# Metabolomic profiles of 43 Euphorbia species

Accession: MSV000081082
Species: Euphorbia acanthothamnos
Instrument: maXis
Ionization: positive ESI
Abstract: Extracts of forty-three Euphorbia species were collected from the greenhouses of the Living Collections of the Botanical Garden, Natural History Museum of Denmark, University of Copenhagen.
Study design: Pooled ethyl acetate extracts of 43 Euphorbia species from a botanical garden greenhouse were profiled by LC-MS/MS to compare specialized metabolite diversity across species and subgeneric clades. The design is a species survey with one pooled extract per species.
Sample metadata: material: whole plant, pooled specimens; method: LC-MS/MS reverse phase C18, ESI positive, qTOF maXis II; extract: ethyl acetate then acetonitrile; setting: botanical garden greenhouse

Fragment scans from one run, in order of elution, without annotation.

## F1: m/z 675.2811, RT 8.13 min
Peak m/z	relative abundance
105.0323	28
121.0289	10
175.1111	7
187.1104	37
211.1081	12
225.0508	8
237.1259	16
243.0985	11
251.1396	7
253.1568	100
254.1610	10
265.1591	16
267.1746	33
269.1534	10
277.1553	19
283.1671	27
293.1514	59
295.1666	42
311.1633	72
312.1612	8
313.1784	18
327.1927	24
329.1721	8
353.1741	44
355.1885	76
356.1898	8
371.1789	19
415.1871	12
433.1965	40
434.2014	8
475.2065	18
493.2186	33
494.2228	7
553.2378	38
554.2355	7
615.2518	12

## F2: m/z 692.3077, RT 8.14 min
Peak m/z	relative abundance
93.0682	8
105.0327	57
119.0814	8
143.0839	7
159.0800	9
173.0959	11
181.0985	7
184.0725	12
185.0978	10
195.1123	6
209.0920	6
211.1093	7
225.1258	15
235.1114	12
249.1624	15
253.1241	12
253.1575	11
265.1532	12
267.1694	16
277.1575	100
278.1671	7
283.1644	6
283.1710	8
293.1486	13
295.1665	87
296.1735	13
311.1624	18
337.1757	17
355.1868	17
399.1956	10
459.2218	10
493.2198	18
553.2404	45
554.2524	9
641.2736	24
642.2820	8

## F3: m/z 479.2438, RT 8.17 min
Peak m/z	relative abundance
83.0837	8
86.0616	7
89.0600	7
95.0868	12
105.0348	47
133.0874	20
137.0977	14
165.1342	8
173.0884	17
184.0709	17
191.1038	11
201.0920	25
202.0933	10
203.1080	12
205.1126	9
213.1315	11
229.1419	8
237.1682	7
241.1221	8
255.1758	7
265.1795	7
275.2079	8
279.1855	8
287.1981	13
291.2282	9
295.1594	7
297.1843	100
315.1920	36
347.2840	20
389.2650	8
443.3491	14
445.2967	85
445.3745	9
461.3517	9
463.3034	63
463.3653	7

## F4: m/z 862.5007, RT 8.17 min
Peak m/z	relative abundance
79.0586	1
93.0720	1
110.0744	1
137.0941	1
155.1041	1
183.0588	1
184.0723	13
185.0768	3
207.1231	1
221.0815	2
227.1210	1
277.2461	1
324.1856	1
327.1129	1
371.1602	1
385.1974	1
423.1955	1
429.1619	2
445.3021	1
515.3688	1
551.2757	2
625.3494	1
695.3879	2
734.4240	3
735.4068	3
735.4193	2
736.3879	4
738.4366	1
755.8294	1
767.4069	3
774.4583	1
775.4415	3
776.4362	1
816.4632	2
844.5275	1
862.5026	100

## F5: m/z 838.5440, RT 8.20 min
Peak m/z	relative abundance
85.0685	2
91.0595	2
93.0909	2
119.0827	3
133.1025	4
147.0775	2
173.1223	7
184.0714	100
185.0777	6
219.1802	2
229.1403	3
255.1563	3
257.1878	2
267.1606	2
269.1725	3
275.1947	8
309.2021	4
349.2334	25
350.2366	3
368.3252	2
424.3607	2
503.3437	4
527.3709	3
543.3682	2
583.3910	3
584.4126	2
605.4093	2
623.4322	14
641.4102	2
641.4449	6
642.4333	3
659.4365	2
666.4313	2
744.4774	2
820.5010	3
838.5373	39

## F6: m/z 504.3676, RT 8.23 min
Peak m/z	relative abundance
109.0995	6
121.0968	7
137.0933	6
159.1200	11
161.1331	21
173.1351	12
175.1084	10
177.0517	27
177.1256	24
183.1227	6
187.1476	9
195.1415	9
201.1647	12
203.1441	7
205.1597	9
219.1753	23
221.1581	7
229.1927	10
233.1908	6
245.1510	8
247.2013	6
283.2020	8
299.2007	7
317.2126	10
405.3092	18
423.3204	43
433.3047	12
441.3330	26
442.3304	11
451.3182	14
451.3471	7
453.3364	15
469.3332	37
487.3344	100
488.3316	14
504.3619	50

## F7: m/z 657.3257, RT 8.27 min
Peak m/z	relative abundance
105.0314	26
109.1013	9
184.0667	7
187.1091	8
195.1179	7
199.1096	10
211.1073	9
215.1066	7
225.1268	11
226.1338	9
235.1436	7
237.1239	14
241.1549	8
249.1655	12
253.1576	61
267.1718	53
271.1670	32
277.1597	25
285.1852	23
295.1680	100
296.1706	12
313.1753	60
314.1852	9
327.1928	23
355.1891	27
399.1910	12
417.2057	27
429.2572	20
435.2061	14
449.2309	8
467.3760	11
477.2280	10
495.2314	10
519.2782	8
537.2761	7
579.2919	7

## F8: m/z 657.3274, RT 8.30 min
Peak m/z	relative abundance
105.0322	33
175.1130	8
187.1126	13
211.1119	9
225.1280	9
225.1556	7
235.1370	8
237.1276	13
239.1772	9
249.1628	11
253.1231	6
253.1563	71
255.1367	8
267.1722	71
271.1674	35
277.1553	14
285.1846	30
295.1676	100
296.1713	8
313.1784	81
314.1819	7
327.1932	25
355.1893	30
373.2175	9
389.2055	7
399.1974	7
417.2039	39
418.2154	7
429.2611	22
435.2154	24
477.2254	18
495.2353	14
519.2665	7
537.2580	13
579.2923	17
657.3273	7

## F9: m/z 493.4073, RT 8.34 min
Peak m/z	relative abundance
81.0711	43
94.0789	24
95.0480	28
95.0824	74
107.0875	37
108.0860	24
109.0978	58
121.0996	45
123.1159	27
133.0994	44
135.1143	88
136.1198	23
137.1290	37
145.1052	31
147.1135	40
149.1300	63
163.1437	93
177.1605	43
179.1444	25
184.0751	33
187.1524	27
189.1590	76
191.1776	100
192.1838	37
201.1600	28
203.1762	37
207.1723	86
208.1727	39
243.2100	29
325.2908	41
326.2919	48
341.2869	27
343.2940	40
356.2927	25
441.3737	58
475.3844	26

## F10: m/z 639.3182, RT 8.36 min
Peak m/z	relative abundance
105.0320	21
175.1109	10
209.1298	5
211.1105	5
225.1606	4
235.1450	8
237.1253	21
251.1743	4
253.1562	100
254.1644	4
267.1730	48
268.1741	5
277.1582	24
278.1629	4
285.1827	15
295.1662	48
296.1707	7
297.1429	8
313.1791	16
327.1924	33
337.1728	4
345.2066	4
355.1891	99
356.1930	16
373.1931	6
389.2094	8
399.1914	5
417.2093	14
429.2637	20
449.2329	4
457.2611	6
477.2292	25
537.2462	45
538.2475	9
579.2908	9
639.3255	5

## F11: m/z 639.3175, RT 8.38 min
Peak m/z	relative abundance
105.0327	15
175.1105	9
209.1305	6
211.1107	5
235.1377	12
237.1257	21
249.1643	4
253.1576	85
254.1602	8
267.1736	43
268.1750	6
277.1574	22
285.1818	12
295.1675	43
296.1726	5
297.1478	8
313.1761	13
327.1935	29
328.1985	4
337.1770	4
345.2063	4
355.1893	100
356.1898	14
373.1988	4
389.2097	6
399.2010	4
417.2031	20
429.2630	19
449.2276	4
457.2564	7
477.2234	31
478.2286	6
537.2466	47
538.2497	8
579.2921	9
639.3120	4

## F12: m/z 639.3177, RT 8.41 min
Peak m/z	relative abundance
105.0333	11
175.1113	9
209.1331	6
211.1117	4
235.1403	10
237.1264	19
252.1491	4
253.1582	83
254.1599	9
267.1731	44
268.1763	5
277.1569	22
278.1620	4
285.1846	13
295.1678	48
296.1713	6
297.1470	9
313.1770	14
327.1944	31
328.1977	5
337.1797	4
345.2052	4
355.1902	100
356.1918	12
373.1984	6
389.2095	7
417.2042	21
429.2628	19
449.2301	4
457.2566	9
477.2262	32
478.2289	7
537.2472	52
538.2474	10
579.2961	10
639.3120	4

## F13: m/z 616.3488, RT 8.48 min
Peak m/z	relative abundance
105.0326	9
133.1042	4
137.0939	5
147.1169	14
161.1345	6
185.1307	6
189.1305	4
195.1135	10
199.1090	13
209.1327	6
211.1486	5
213.1254	9
217.1185	10
223.1387	4
227.1408	7
237.1221	11
237.1686	11
241.1295	6
251.1846	7
255.1734	100
256.1783	6
269.1909	18
273.1868	7
279.1699	51
287.2017	7
295.1684	6
297.1813	81
297.2305	6
298.1879	9
315.1913	18
316.1957	5
399.2534	14
401.2091	8
419.2222	11
437.2390	9
521.2835	6

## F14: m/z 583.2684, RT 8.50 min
Peak m/z	relative abundance
81.0660	4
95.0914	5
105.0329	54
109.1018	7
121.1009	33
145.0979	4
149.0972	4
171.1083	5
173.0977	5
184.0723	5
185.0940	6
195.1165	12
199.1116	5
205.0905	5
207.1204	6
209.0960	6
209.1289	5
211.1084	12
223.1112	5
237.1275	22
238.1552	4
251.1449	4
251.1767	13
255.1369	5
255.1494	6
269.1863	4
275.2018	5
279.1757	100
279.2259	5
280.1734	19
281.1453	5
297.1814	12
373.2101	5
401.2065	8
419.2212	5
583.2698	9

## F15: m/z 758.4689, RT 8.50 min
Peak m/z	relative abundance
91.0529	4
95.0448	4
95.0855	5
120.0862	3
121.1013	4
123.0790	4
125.0962	10
145.0932	4
149.1278	4
173.1188	3
184.0767	10
189.1077	6
193.1254	3
199.1308	5
211.1317	12
227.1274	11
259.1993	4
261.2115	4
267.1593	7
277.2193	7
283.1579	8
285.1707	3
286.1753	5
297.2166	4
301.1621	100
302.1641	10
335.2554	58
336.2638	7
371.2662	3
439.2719	5
527.3672	13
543.3671	9
561.3749	34
561.4366	9
579.3901	9
580.3920	4

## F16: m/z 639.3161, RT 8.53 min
Peak m/z	relative abundance
105.0340	41
171.0779	5
171.1173	6
184.0691	7
225.1630	6
235.1401	6
237.1252	16
238.1363	7
249.1603	8
253.1230	7
253.1570	100
254.1610	9
267.1720	60
268.1775	6
277.1589	30
285.1815	8
295.1690	38
313.1761	16
327.1971	27
355.1894	93
356.1928	14
373.1966	9
389.2016	6
399.1904	5
407.2121	5
417.2072	28
418.2044	6
429.2613	27
439.2463	6
449.2317	12
457.1870	6
477.2208	21
501.2354	7
537.2427	47
538.2449	9
579.2953	19

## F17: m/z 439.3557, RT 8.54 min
Peak m/z	relative abundance
93.0679	4
95.0839	3
105.0685	7
119.0849	2
121.0978	2
135.0809	2
149.1324	3
161.1287	3
163.1462	3
175.1518	2
177.1643	2
184.0733	20
187.1455	2
199.1443	3
203.1779	3
205.1539	2
207.1766	6
213.1596	2
215.1822	4
217.1579	3
217.2018	3
223.1714	3
227.1715	2
233.1882	8
241.1177	7
243.2047	2
272.0538	2
297.2225	2
299.2007	3
311.2332	2
365.2763	2
403.3415	4
403.3524	4
421.3449	34
422.3499	9
439.3539	100

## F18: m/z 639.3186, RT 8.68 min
Peak m/z	relative abundance
105.0329	8
175.1107	6
235.1415	10
237.1259	16
249.1618	4
253.1584	88
254.1609	10
267.1747	37
268.1748	4
277.1571	22
285.1834	16
295.1688	42
296.1691	5
297.1477	9
313.1801	19
327.1944	28
328.1974	3
337.1798	5
355.1897	100
356.1936	13
373.2007	8
389.2123	4
397.2369	4
399.1927	4
417.2050	26
418.2062	3
429.2621	19
449.2297	6
457.2549	9
477.2257	28
478.2299	6
537.2482	47
538.2496	9
551.2967	4
579.2932	11
639.3125	5

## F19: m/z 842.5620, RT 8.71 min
Peak m/z	relative abundance
121.0999	4
133.1053	4
145.1007	5
147.1143	9
159.1147	3
184.0730	79
227.1317	7
229.1426	39
243.2044	4
257.1909	5
261.2210	20
269.1749	26
275.1996	21
293.2065	14
309.2081	7
333.2396	6
335.2570	100
336.2588	14
349.2354	30
351.2505	4
367.2460	28
489.3518	27
507.3732	8
529.3857	47
530.3888	13
545.3904	5
547.3975	6
569.4183	35
570.4079	7
609.4520	39
610.4536	7
626.4479	3
627.4592	43
628.4554	5
628.4686	7
628.4882	4

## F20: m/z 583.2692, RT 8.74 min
Peak m/z	relative abundance
95.0863	2
105.0325	38
106.0363	7
121.1010	22
131.0791	2
159.0768	3
159.1158	2
169.1014	3
171.1202	2
187.1086	2
195.1153	4
199.1123	2
207.1154	2
209.1311	9
211.1117	7
219.1149	4
223.1118	10
223.1451	3
224.1167	2
236.1229	2
237.1255	15
237.1624	4
251.1429	2
251.1777	19
252.1794	2
255.1655	2
261.1628	6
264.1509	5
269.1877	6
279.1728	100
280.1763	11
297.1814	10
383.1950	2
401.2114	10
401.2495	2
583.2698	5

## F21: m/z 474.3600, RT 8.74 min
Peak m/z	relative abundance
109.0988	6
121.0997	4
135.0791	3
135.1178	2
147.1149	2
159.1164	3
177.1617	5
178.1635	3
187.1493	4
189.1614	3
191.1776	4
201.1655	2
203.1444	2
203.1765	4
205.1573	3
229.1906	3
273.2178	4
277.1604	3
295.1707	67
296.1708	7
375.3006	3
393.3149	11
394.3091	3
411.3235	100
411.3792	4
412.3272	18
415.3130	2
421.3443	11
422.3459	5
428.3537	3
438.3437	5
439.3537	53
440.3573	12
455.3487	4
456.3476	7
457.3623	9

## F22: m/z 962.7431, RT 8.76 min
Peak m/z	relative abundance
109.0993	5
121.1039	2
133.1015	4
135.1162	2
140.0835	2
149.0955	3
161.1344	2
175.1462	3
184.0732	2
191.1757	2
193.1539	3
199.1496	3
203.1400	2
205.1607	2
217.1565	2
229.1933	2
243.2112	1
267.2057	2
339.2739	2
365.2856	2
377.2955	2
379.2975	2
397.3073	4
397.3470	2
421.3433	12
422.3539	2
437.3322	3
439.3540	100
440.3532	15
440.4441	3
455.3464	22
456.3499	6
456.3900	2
473.3605	5
490.3895	5
491.3898	4

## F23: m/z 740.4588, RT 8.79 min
Peak m/z	relative abundance
81.0690	2
93.0670	1
95.0865	2
109.0989	3
119.0859	1
133.1036	3
163.1089	5
173.1296	2
181.1203	7
209.1151	8
227.1256	30
228.1274	1
243.2073	3
245.1551	1
260.1732	1
261.2164	5
283.1519	70
284.1523	6
301.1654	1
335.2565	100
335.3077	3
336.2601	14
383.2384	1
543.3643	78
544.3647	13
561.3722	10
740.4562	3

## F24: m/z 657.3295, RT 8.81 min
Peak m/z	relative abundance
105.0327	36
175.1084	10
187.1113	14
209.1288	7
211.1101	16
215.1085	7
225.1270	12
235.1428	13
237.1263	22
243.1765	9
253.1568	81
254.1601	14
267.1720	68
271.1691	27
277.1575	24
285.1837	33
295.1676	100
296.1656	10
297.1467	13
313.1763	68
314.1817	8
327.1935	32
331.1938	7
355.1872	84
356.1934	9
373.1944	12
417.2039	27
418.2153	7
429.2612	20
435.2141	16
449.2279	9
477.2193	19
495.2416	11
537.2459	26
538.2454	9
579.2871	10

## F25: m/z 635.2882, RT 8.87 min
Peak m/z	relative abundance
105.0323	30
107.0476	34
107.0865	8
121.0300	6
121.0989	12
135.0819	6
135.1191	10
161.1312	22
163.0748	9
163.1483	31
173.1326	9
184.0713	49
191.1418	13
201.1281	10
209.1312	11
211.1096	7
213.1280	11
213.1562	8
223.1087	6
227.1799	6
237.1273	6
241.1232	8
241.1896	8
251.1780	27
255.1727	12
269.1895	32
273.1833	19
279.1723	67
280.1726	24
287.2010	26
297.1823	100
298.1825	13
315.1929	70
401.2065	6
419.2206	17
437.2255	20

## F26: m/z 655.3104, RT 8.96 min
Peak m/z	relative abundance
105.0316	16
125.0599	11
161.0965	10
171.1132	6
184.0733	25
187.1125	30
189.1232	6
211.1098	7
237.1277	5
243.1011	16
253.1555	10
265.1564	27
267.1738	7
269.1525	13
277.2111	10
283.1692	30
293.1490	63
294.1564	11
311.1628	100
312.1678	13
329.1739	21
343.1878	6
353.1698	45
354.1818	14
355.1884	8
371.1734	15
415.1904	6
433.1986	10
455.2351	6
473.2509	6
475.2109	30
476.1982	6
493.2260	14
553.2382	6
577.2897	9
595.2791	6

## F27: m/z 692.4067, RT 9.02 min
Peak m/z	relative abundance
81.0701	1
83.0553	3
95.0866	2
105.0359	3
107.0464	2
109.0650	1
119.0834	2
121.0661	1
121.1033	1
123.0780	1
129.0525	2
131.0611	1
141.0910	1
143.1052	1
145.0990	3
155.1003	2
166.1753	2
171.0954	1
175.1153	1
184.0730	22
192.1407	1
201.1532	2
207.0968	2
221.1204	2
229.1408	3
235.1258	1
251.1329	1
253.1505	2
265.1629	1
267.9735	1
295.2433	1
313.2635	2
436.3390	2
457.3663	1
519.3004	2
692.3986	100

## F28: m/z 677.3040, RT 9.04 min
Peak m/z	relative abundance
105.0332	61
133.0991	12
184.0688	13
185.0836	9
195.1080	9
211.1134	17
211.1427	21
227.1764	18
235.1463	14
237.1230	18
237.1608	19
249.1603	10
251.1761	31
253.1570	57
254.1603	12
255.1734	100
267.1735	9
269.1912	21
277.1599	15
279.1717	49
295.1689	33
297.1823	91
314.1847	15
327.1895	17
328.1972	10
355.1913	78
356.2030	14
373.2154	11
401.2173	15
417.1982	9
449.2311	11
478.2282	13
479.2282	12
505.3788	14
537.2444	28
538.2434	16

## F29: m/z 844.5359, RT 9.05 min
Peak m/z	relative abundance
86.0954	2
125.0005	2
184.0717	100
185.0763	7
229.1400	6
313.2726	1
335.2542	3
467.3730	2
485.3893	2
485.4063	2
486.3930	1
529.4026	2
810.5480	3
826.5251	4
826.6083	1
827.5413	1
844.5360	16

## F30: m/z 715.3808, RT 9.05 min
Peak m/z	relative abundance
81.0343	11
81.0730	30
95.0832	21
108.0955	14
115.0917	10
121.1026	16
125.0953	12
133.1012	12
134.8938	11
135.0803	27
165.1367	12
181.0868	16
181.1243	11
184.0692	52
185.0805	29
185.1433	12
205.1179	12
215.1291	13
216.1097	10
217.1239	28
219.1390	12
221.1151	11
229.1473	19
236.1419	12
239.1626	28
241.1764	19
261.1834	12
269.1652	24
333.2392	13
335.2603	29
414.2697	13
419.3080	19
489.3538	15
500.3802	15
517.3868	100
518.3872	42

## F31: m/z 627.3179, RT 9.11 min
Peak m/z	relative abundance
105.0322	20
107.0867	4
147.1150	13
159.0801	17
161.1311	10
163.0762	8
185.1253	4
195.1154	10
199.1100	8
209.1309	11
211.1094	8
211.1440	4
212.1134	4
213.1218	12
227.1412	10
227.1801	15
237.1271	14
237.1617	11
239.1427	10
241.1196	6
251.1781	22
253.1540	8
253.1742	7
255.1728	100
256.1707	9
269.1862	46
279.1710	38
285.1135	4
297.1833	94
298.1897	18
315.1964	12
367.2218	4
385.2330	5
401.2094	5
419.2203	14
479.2498	6

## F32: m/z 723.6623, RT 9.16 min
Peak m/z	relative abundance
81.0722	2
86.0596	2
97.1005	3
109.1030	2
114.0898	2
123.1148	2
135.1197	2
142.1581	13
149.1304	4
154.1194	1
156.1394	2
163.1469	2
175.1446	3
184.0734	5
184.0998	2
189.1613	1
207.1761	2
209.1525	3
210.1839	10
211.1716	2
212.1995	4
224.1969	3
226.2152	2
228.1949	7
238.2150	2
240.2331	2
252.2379	2
301.2797	5
319.2971	18
319.3480	1
320.2959	2
334.3087	2
335.2929	4
336.3250	100
337.3307	15
352.3182	4

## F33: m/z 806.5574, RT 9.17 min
Peak m/z	relative abundance
86.0977	2
95.0872	2
104.1035	2
109.0982	1
124.9974	1
142.8175	1
184.0731	100
185.0752	3
186.0800	2
293.2000	1
319.2974	1
336.3224	5
337.3334	2
376.3206	3
435.3227	2
481.3569	2
650.4325	2
787.5363	1
788.5474	5
789.5539	1
806.5557	53

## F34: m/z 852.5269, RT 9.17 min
Peak m/z	relative abundance
86.0966	1
124.9991	1
184.0725	53
185.0776	2
376.3152	100
377.3210	11
499.3347	2
800.5048	1
818.5114	5
852.5159	10

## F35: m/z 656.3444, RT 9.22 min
Peak m/z	relative abundance
83.0499	7
105.0348	14
145.1008	3
161.1326	5
173.0969	4
187.1103	3
197.1334	4
209.1324	11
211.1479	4
213.1279	4
227.1425	7
237.1245	9
239.1429	3
241.1922	4
251.1785	13
253.1619	3
255.1370	12
255.1718	8
261.1637	3
269.1879	35
270.1919	5
270.3128	3
279.1727	32
280.1726	4
297.1843	100
298.1888	9
315.1920	12
379.2245	5
397.2380	19
401.2102	6
419.2199	41
420.2266	5
479.2421	9
519.2747	11
539.2595	5
579.2948	7

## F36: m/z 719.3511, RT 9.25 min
Peak m/z	relative abundance
83.0875	11
88.0855	9
110.0725	9
117.0862	9
125.0579	11
130.0690	9
131.0889	8
135.0791	10
137.0966	9
142.9084	8
151.0413	9
156.1431	9
184.0731	100
189.0868	9
205.1625	8
230.1440	16
235.1299	18
241.1391	10
241.1638	12
245.1190	8
262.1818	25
267.1681	9
270.3187	12
275.2079	9
295.1549	11
347.2309	8
349.2455	10
377.2346	8
392.3106	57
460.2507	8
463.2408	8
463.2708	12
486.3304	8
488.3540	16
549.3427	8
719.3589	34

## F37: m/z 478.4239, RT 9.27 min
Peak m/z	relative abundance
109.0996	8
111.1183	4
123.1210	6
127.1101	4
133.1016	4
135.1153	5
137.1315	5
149.1332	4
159.1137	5
161.1322	4
163.1466	5
189.1670	4
191.1795	30
192.1830	3
203.1778	18
205.1924	7
215.1832	5
217.1967	9
227.1782	3
229.1910	7
233.1907	5
235.2014	4
243.2040	5
247.2045	14
259.2080	6
287.2122	4
297.2623	4
407.3710	9
424.3572	4
425.3774	83
426.3781	16
442.3476	3
443.3866	100
444.3899	11
460.4060	7
478.4217	35

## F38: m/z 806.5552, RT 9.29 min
Peak m/z	relative abundance
104.1020	1
142.1599	2
184.0736	100
185.0776	6
210.1875	5
226.1798	2
270.3134	1
335.2942	2
352.3199	9
650.4453	1
770.5454	1
787.5459	1
788.5409	3
806.5575	53

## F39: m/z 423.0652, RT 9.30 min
Peak m/z	relative abundance
91.0545	100
92.0573	5
132.0429	2
184.0729	4
224.1068	12
224.1380	1
290.0114	17
291.0167	3
423.0640	31

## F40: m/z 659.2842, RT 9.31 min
Peak m/z	relative abundance
105.0342	56
157.0985	5
159.1170	8
171.1195	14
187.1120	9
197.1335	6
209.1306	6
213.1307	10
221.1289	7
225.1229	10
235.1503	16
239.1438	9
249.1615	30
250.1634	6
251.1426	28
252.1482	5
253.1563	5
259.1475	10
262.1352	8
267.1734	43
268.1752	5
270.3094	9
277.1580	52
278.1607	8
295.1704	100
296.1727	11
297.1820	4
313.1753	11
355.1911	8
371.1999	23
399.1948	10
417.2059	70
418.2066	8
435.2169	6
477.2198	11
539.2393	5
